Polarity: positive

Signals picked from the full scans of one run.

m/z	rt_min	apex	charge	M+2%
479.419	16.41	1.4e2	-	-
551.492	16.42	1.7e2	-	-
468.397	16.42	1.6e2	-	-
424.367	16.42	1.5e2	-	-
554.552	16.42	1.4e2	-	-
410.350	16.43	1.6e2	-	-
876.656	16.43	1.6e2	1	-
482.414	16.44	2.0e2	-	-
438.381	16.44	1.6e2	-	-
658.518	16.44	1.5e2	-	-
620.597	16.44	1.5e2	-	-
423.357	16.45	1.6e2	-	-
832.633	16.46	2.2e2	1	-
576.531	16.46	1.8e2	-	-
463.386	16.46	1.6e2	-	-
437.373	16.46	1.5e2	-	-
837.599	16.46	1.4e2	1	39
435.366	16.47	1.4e2	-	-
590.542	16.48	1.4e2	-	-
789.612	16.48	1.4e2	-	-
562.509	16.49	1.6e2	-	-
745.580	16.50	1.7e2	-	-
563.491	16.50	1.6e2	-	-
101.069	16.51	4.2e2	-	-
788.608	16.51	2.9e2	-	-
485.383	16.51	1.5e2	-	-
590.547	16.51	1.6e2	-	-
744.581	16.52	3.8e2	-	-
702.541	16.52	1.5e2	-	-
498.396	16.53	1.4e2	-	-
449.372	16.54	1.6e2	-	-
552.539	16.55	1.6e2	-	-
537.477	16.55	1.6e2	-	-
550.520	16.55	1.5e2	-	-
479.416	16.55	1.4e2	-	-
700.556	16.56	4.3e2	1	-
578.545	16.56	1.7e2	-	-
447.322	16.57	4.8e2	-	-
448.336	16.57	1.7e2	-	-
454.376	16.57	1.8e2	-	-
468.401	16.57	1.7e2	-	-
549.471	16.57	1.5e2	-	-
656.532	16.58	4.5e2	1	-
702.553	16.58	1.5e2	-	-
589.501	16.58	1.5e2	-	-
572.449	16.59	2.0e2	-	-
617.468	16.59	1.5e2	-	-
391.291	16.60	1.4e2	-	-
594.589	16.61	1.5e2	-	-
604.567	16.62	1.7e2	-	-
612.504	16.62	4.1e2	1	55
574.483	16.62	1.8e2	-	-
461.379	16.62	1.4e2	-	-
562.518	16.62	1.4e2	-	-
468.401	16.63	1.5e2	-	-
438.382	16.63	1.4e2	-	-
529.418	16.64	2.3e2	-	-
550.511	16.64	1.6e2	-	-
575.461	16.64	1.6e2	-	-
571.467	16.64	1.4e2	-	-
568.477	16.65	3.6e2	1	-
538.493	16.65	2.2e2	-	-
556.449	16.65	1.5e2	-	-
524.457	16.66	3.4e2	1	-
578.552	16.66	2.0e2	-	-
485.381	16.67	2.3e2	1	-
575.472	16.67	1.7e2	-	-
531.431	16.67	1.5e2	-	-
564.526	16.68	1.7e2	-	-
379.301	16.68	1.4e2	-	-
526.429	16.68	1.9e2	-	-
480.425	16.69	1.9e2	-	-
441.361	16.69	1.8e2	-	-
494.445	16.69	1.5e2	-	-
391.276	16.70	1.7e3	-	-
413.263	16.70	5.8e2	1	-
392.285	16.70	5.8e2	-	-
149.021	16.70	4.6e2	1	-
803.542	16.70	2.8e2	-	-
279.156	16.70	2.3e2	-	-
481.422	16.70	1.4e2	-	-
167.033	16.70	1.4e2	-	-
487.382	16.71	1.6e2	-	-
393.299	16.73	2.9e2	-	-
371.309	16.73	3.0e2	-	-
468.395	16.74	1.5e2	-	-
463.394	16.74	1.5e2	-	-
590.545	16.75	1.7e2	-	-
552.533	16.75	1.7e2	-	-
447.351	16.76	1.8e2	-	-
600.496	16.77	1.5e2	-	-
572.455	16.78	1.8e2	-	-
565.503	16.78	1.5e2	-	-
454.375	16.79	1.7e2	-	-
610.180	16.80	1.4e3	1	44
624.199	16.80	2.5e2	1	50
572.443	16.80	1.7e2	-	-
538.516	16.80	1.6e2	-	-
401.284	16.81	1.9e2	-	-
393.312	16.81	1.5e2	-	-
552.540	16.81	1.4e2	-	-
625.193	16.81	1.4e2	-	-
447.358	16.82	1.5e2	-	-
588.531	16.83	1.4e2	-	-
564.538	16.84	1.8e2	-	-
445.322	16.84	1.7e2	-	-
547.448	16.84	1.6e2	-	-
575.473	16.84	1.7e2	-	-
451.389	16.84	1.6e2	-	-
606.583	16.85	1.9e2	1	-
539.482	16.85	1.5e2	-	-
592.567	16.87	1.8e2	-	-
600.500	16.87	1.6e2	-	-
576.524	16.88	1.8e2	-	-
601.501	16.88	1.5e2	-	-
491.413	16.88	1.4e2	-	-
513.414	16.88	1.4e2	-	-
557.448	16.89	1.6e2	-	-
475.394	16.89	1.4e2	-	-
552.535	16.89	1.6e2	-	-
608.600	16.89	1.6e2	-	-
551.486	16.89	1.5e2	-	-
482.415	16.90	1.7e2	-	-
588.522	16.90	1.5e2	-	-
579.523	16.91	1.4e2	-	-
592.559	16.92	1.8e2	-	-
536.495	16.92	1.6e2	-	-
577.511	16.92	1.6e2	-	-
601.494	16.93	1.5e2	-	-
454.381	16.94	1.7e2	-	-
617.514	16.94	1.4e2	-	-
658.515	16.95	1.9e2	-	-
498.396	16.95	1.4e2	-	-
526.429	16.95	1.9e2	-	-
656.546	16.96	1.6e2	-	-
536.161	16.97	1.1e3	1	41
658.521	16.99	1.8e2	-	-
590.542	17.00	1.5e2	-	-
576.537	17.00	1.4e2	-	-
580.574	17.00	1.5e2	-	-
702.211	17.03	2.8e2	1	50
600.501	17.03	1.9e2	-	-
510.484	17.04	1.5e2	-	-
627.524	17.04	1.5e2	-	-
570.461	17.05	2.3e2	-	-
573.460	17.06	1.9e2	-	-
487.383	17.06	1.8e2	-	-
445.327	17.06	1.6e2	-	-
636.625	17.06	1.4e2	-	-
339.340	17.06	9.5e2	-	-
675.669	17.06	3.1e2	-	-
600.491	17.06	2.0e2	-	-
594.581	17.06	2.0e2	-	-
465.403	17.06	1.9e2	-	-
593.546	17.06	1.7e2	-	-
513.410	17.06	1.6e2	-	-
648.626	17.06	1.6e2	-	-
340.349	17.06	1.6e2	-	-
568.571	17.06	1.5e2	-	-
612.512	17.06	1.5e2	-	-
636.633	17.06	1.5e2	-	-
519.452	17.06	1.4e2	-	-
528.413	17.07	2.6e2	-	-
606.581	17.07	2.2e2	-	-
676.671	17.07	2.2e2	1	-
391.289	17.07	2.2e2	-	-
614.495	17.07	2.1e2	-	-
549.474	17.07	2.0e2	-	-
632.591	17.07	1.7e2	-	-
613.503	17.07	1.4e2	-	-
454.391	17.08	3.1e2	-	-
482.415	17.08	2.4e2	-	-
551.487	17.08	1.9e2	-	-
507.448	17.08	1.4e2	-	-
559.462	17.08	1.4e2	-	-
440.359	17.09	2.6e2	-	-
571.466	17.09	1.9e2	-	-
529.421	17.09	1.8e2	-	-
658.514	17.09	1.7e2	-	-
531.435	17.09	1.5e2	-	-
584.481	17.09	1.4e2	-	-
550.514	17.10	2.2e2	-	-
489.396	17.10	1.8e2	-	-
459.350	17.10	1.6e2	-	-
527.431	17.10	1.6e2	-	-
534.486	17.10	1.4e2	-	-
614.505	17.11	2.3e2	-	-
536.497	17.11	2.0e2	-	-
473.371	17.11	1.8e2	-	-
455.407	17.11	1.4e2	-	-
484.382	17.11	3.0e2	-	-
600.500	17.11	2.0e2	-	-
447.359	17.11	1.7e2	-	-
560.491	17.11	1.5e2	-	-
599.488	17.11	1.5e2	-	-
608.592	17.12	2.3e2	-	-
592.567	17.12	2.2e2	-	-
586.483	17.12	1.9e2	-	-
548.499	17.12	1.8e2	-	-
538.519	17.12	1.8e2	-	-
628.534	17.12	1.8e2	-	-
571.458	17.12	1.7e2	-	-
634.611	17.12	1.7e2	-	-
574.511	17.12	1.4e2	-	-
501.404	17.13	1.6e2	-	-
499.398	17.13	1.4e2	1	-
546.472	17.13	1.4e2	-	-
557.453	17.14	1.6e2	-	-
616.568	17.14	1.5e2	-	-
563.474	17.15	3.3e2	-	-
594.550	17.15	3.2e2	-	-
564.504	17.15	3.1e2	-	-
585.472	17.15	1.6e2	-	-
624.615	17.15	1.4e2	-	-
440.360	17.16	2.6e2	-	-
445.321	17.16	1.9e2	-	-
602.534	17.16	1.7e2	-	-
396.331	17.16	1.6e2	-	-
648.632	17.16	1.6e2	-	-
591.526	17.16	1.6e2	-	-
576.522	17.17	2.0e2	-	-
562.514	17.17	1.8e2	-	-
702.549	17.17	1.4e2	-	-
604.564	17.17	2.1e2	-	-
439.388	17.18	1.5e2	-	-
438.379	17.18	1.5e2	-	-
461.374	17.20	1.8e2	-	-
529.417	17.20	1.7e2	-	-
496.448	17.20	1.6e2	-	-
566.547	17.21	2.2e2	-	-
550.514	17.21	2.0e2	-	-
526.430	17.21	1.9e2	-	-
548.501	17.21	1.7e2	-	-
614.497	17.22	2.4e2	-	-
580.565	17.22	2.2e2	-	-
582.584	17.22	1.8e2	-	-
503.417	17.22	1.6e2	-	-
594.574	17.22	2.3e2	-	-
573.459	17.22	1.8e2	-	-
512.413	17.22	1.7e2	-	-
636.629	17.22	1.6e2	-	-
620.600	17.23	2.0e2	-	-
401.285	17.23	1.8e2	-	-
618.581	17.23	1.8e2	-	-
524.495	17.23	1.8e2	-	-
512.418	17.23	1.8e2	-	-
602.535	17.24	1.9e2	-	-
437.374	17.24	1.5e2	-	-
552.522	17.26	2.2e2	-	-
592.562	17.26	2.2e2	-	-
494.439	17.26	1.5e2	-	-
578.548	17.27	2.2e2	-	-
498.403	17.27	1.7e2	-	-
577.519	17.27	1.5e2	-	-
556.452	17.28	1.8e2	-	-
601.498	17.28	1.7e2	-	-
562.520	17.28	1.5e2	-	-
546.479	17.28	1.5e2	-	-
459.357	17.28	1.5e2	-	-
550.504	17.28	2.0e2	-	-
603.522	17.28	1.5e2	-	-
608.595	17.30	2.1e2	-	-
571.462	17.30	1.9e2	-	-
419.320	17.32	2.0e2	-	-
573.468	17.32	1.8e2	-	-
632.597	17.32	1.8e2	-	-
564.536	17.32	1.7e2	-	-
531.429	17.32	1.5e2	-	-
589.504	17.32	1.5e2	-	-
602.548	17.33	1.5e2	-	-
557.458	17.33	1.4e2	-	-
503.416	17.33	1.7e2	-	-
512.408	17.33	1.4e2	-	-
574.510	17.34	1.5e2	-	-
517.422	17.34	1.5e2	-	-
764.536	17.35	5.1e2	1	-
763.516	17.35	4.6e2	-	-
663.456	17.35	3.0e2	1	-
694.498	17.35	2.7e2	1	-
708.512	17.35	2.6e2	1	-
750.526	17.36	3.2e2	1	-
467.418	17.36	1.6e2	-	-
552.529	17.37	2.0e2	-	-
526.429	17.38	1.9e2	-	-
634.614	17.39	1.9e2	-	-
560.493	17.39	1.6e2	-	-
505.431	17.39	1.6e2	-	-
521.468	17.39	1.4e2	-	-
580.567	17.39	2.1e2	-	-
517.435	17.39	1.4e2	-	-
489.403	17.40	2.1e2	-	-
614.504	17.41	2.3e2	-	-
700.597	17.41	1.7e2	-	-
549.501	17.41	1.4e2	-	-
564.526	17.42	2.2e2	-	-
594.581	17.42	2.0e2	-	-
401.287	17.42	1.8e2	-	-
759.220	17.42	1.4e2	-	-
562.512	17.43	2.0e2	-	-
468.396	17.43	1.9e2	-	-
578.548	17.44	2.3e2	-	-
538.513	17.44	1.8e2	-	-
565.507	17.44	1.8e2	-	-
579.514	17.44	1.9e2	-	-
758.220	17.44	1.9e2	-	-
860.665	17.44	1.7e2	1	-
501.407	17.44	1.4e2	-	-
465.406	17.45	1.7e2	-	-
536.504	17.45	1.6e2	-	-
467.414	17.45	1.5e2	-	-
528.414	17.46	2.4e2	-	-
816.638	17.46	2.1e2	1	-
618.576	17.46	1.8e2	-	-
419.327	17.46	1.7e2	-	-
576.531	17.47	1.9e2	-	-
503.410	17.47	1.6e2	-	-
702.543	17.47	1.5e2	-	-
527.434	17.47	1.4e2	-	-
646.615	17.48	1.4e2	-	-
772.610	17.49	2.5e2	1	-
566.546	17.50	2.1e2	-	-
620.592	17.50	1.9e2	-	-
604.559	17.50	1.8e2	-	-
650.635	17.50	1.4e2	-	-
684.201	17.51	6.7e2	1	57
728.589	17.51	2.9e2	1	29
454.378	17.51	2.2e2	-	-
699.213	17.51	1.5e2	-	-
700.214	17.51	1.5e2	1	-
733.555	17.51	1.4e2	-	-
512.413	17.51	1.4e2	-	-
698.219	17.52	2.3e2	-	-
529.425	17.52	1.9e2	-	-
699.592	17.52	1.5e2	-	-
556.449	17.52	1.5e2	-	-
618.580	17.53	1.9e2	-	-
698.597	17.53	1.7e2	-	-
563.486	17.53	1.6e2	-	-
548.505	17.53	1.5e2	-	-
684.567	17.54	3.1e2	1	-
534.479	17.54	1.5e2	-	-
640.536	17.55	2.8e2	1	-
600.501	17.55	1.6e2	-	-
621.585	17.55	1.5e2	-	-
591.528	17.55	1.5e2	-	-
605.556	17.55	1.5e2	-	-
615.509	17.56	1.7e2	-	-
582.585	17.56	1.4e2	-	-
467.414	17.56	1.4e2	-	-
596.507	17.57	2.7e2	-	-
590.546	17.57	2.0e2	-	-
550.511	17.57	1.9e2	-	-
601.486	17.58	1.9e2	-	-
574.499	17.58	1.8e2	-	-
579.526	17.58	1.7e2	-	-
485.383	17.58	1.7e2	-	-
552.507	17.59	2.9e2	-	-
580.561	17.59	2.2e2	-	-
102.127	17.59	2.1e2	-	-
634.605	17.59	1.8e2	-	-
513.413	17.60	2.2e2	1	-
146.979	17.61	3.5e2	-	-
103.956	17.61	2.3e2	-	-
557.449	17.61	1.9e2	-	-
522.476	17.61	1.7e2	-	-
445.318	17.61	2.5e2	-	-
401.284	17.61	2.4e2	-	-
487.378	17.61	1.9e2	-	-
684.587	17.61	1.6e2	-	-
357.259	17.62	2.0e2	1	-
517.418	17.63	1.8e2	-	-
618.573	17.63	1.8e2	-	-
662.646	17.64	1.4e2	-	-
592.567	17.65	2.2e2	-	-
538.516	17.65	1.6e2	-	-
552.522	17.66	2.3e2	-	-
465.405	17.66	2.0e2	-	-
593.550	17.66	1.5e2	-	-
498.398	17.66	1.8e2	-	-
501.405	17.66	1.7e2	-	-
776.227	17.67	2.3e2	1	51
790.249	17.67	1.5e2	-	-
642.552	17.67	1.5e2	-	-
564.537	17.68	2.0e2	-	-
566.535	17.69	2.3e2	-	-
604.562	17.69	1.8e2	-	-
520.463	17.69	1.6e2	-	-
477.407	17.70	2.0e2	-	-
571.468	17.71	1.9e2	-	-
573.467	17.71	1.9e2	-	-
548.495	17.71	1.6e2	-	-
646.608	17.71	1.6e2	-	-
543.440	17.71	1.5e2	-	-
496.444	17.71	1.5e2	-	-
627.522	17.71	1.5e2	-	-
557.459	17.71	1.5e2	-	-
533.464	17.71	1.4e2	-	-
608.597	17.72	2.1e2	1	-
589.503	17.72	1.6e2	-	-
684.587	17.72	1.4e2	-	-
